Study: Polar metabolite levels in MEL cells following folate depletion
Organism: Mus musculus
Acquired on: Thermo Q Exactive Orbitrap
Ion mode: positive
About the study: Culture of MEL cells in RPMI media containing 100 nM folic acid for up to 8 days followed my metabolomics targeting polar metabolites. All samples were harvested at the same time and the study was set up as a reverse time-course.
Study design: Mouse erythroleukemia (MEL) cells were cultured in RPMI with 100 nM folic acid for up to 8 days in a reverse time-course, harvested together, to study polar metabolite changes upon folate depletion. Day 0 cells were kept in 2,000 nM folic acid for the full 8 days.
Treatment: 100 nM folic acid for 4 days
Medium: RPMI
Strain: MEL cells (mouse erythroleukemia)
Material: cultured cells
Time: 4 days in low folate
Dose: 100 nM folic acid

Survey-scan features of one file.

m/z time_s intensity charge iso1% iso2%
422.036 787 1.0e5 - - -
583.926 787 8.5e4 - - -
405.009 788 2.9e5 - - -
562.993 789 3.7e5 1 11 -
581.004 789 7.9e4 - - -
567.947 790 1.8e5 1 27 18
444.031 792 2.8e5 - - -
585.959 792 8.8e4 - - -
364.065 792 7.0e4 - - -
321.912 792 6.1e4 - - -
477.063 795 1.5e5 1 16 -
247.093 795 1.1e5 - - -
127.061 795 8.0e4 - - -
713.392 795 5.7e4 - - -
659.979 796 1.1e5 - - -
714.475 799 6.4e5 3 135 -
857.268 799 1.6e5 2 58 -
659.825 799 1.5e5 - - -
659.748 799 1.4e5 - - -
659.671 799 1.3e5 - - -
715.227 799 9.1e4 - - -
714.308 799 8.6e4 - - -
952.743 799 7.3e4 - - -
660.055 799 5.7e4 - - -
779.427 801 4.4e5 - - -
779.700 801 4.4e5 - - -
779.791 801 3.3e5 - - -
779.336 801 2.6e5 - - -
857.469 801 2.2e5 - - -
779.973 801 1.9e5 - - -
857.170 801 1.2e5 2 107 -
779.243 801 1.0e5 - - -
952.520 801 9.5e4 - - -
659.593 801 7.3e4 - - -
245.222 801 5.7e4 - - -
988.588 801 5.5e4 - - -
714.976 802 5.4e5 - - -
714.392 802 3.6e5 - - -
715.059 802 3.1e5 - - -
290.123 802 5.5e4 - - -
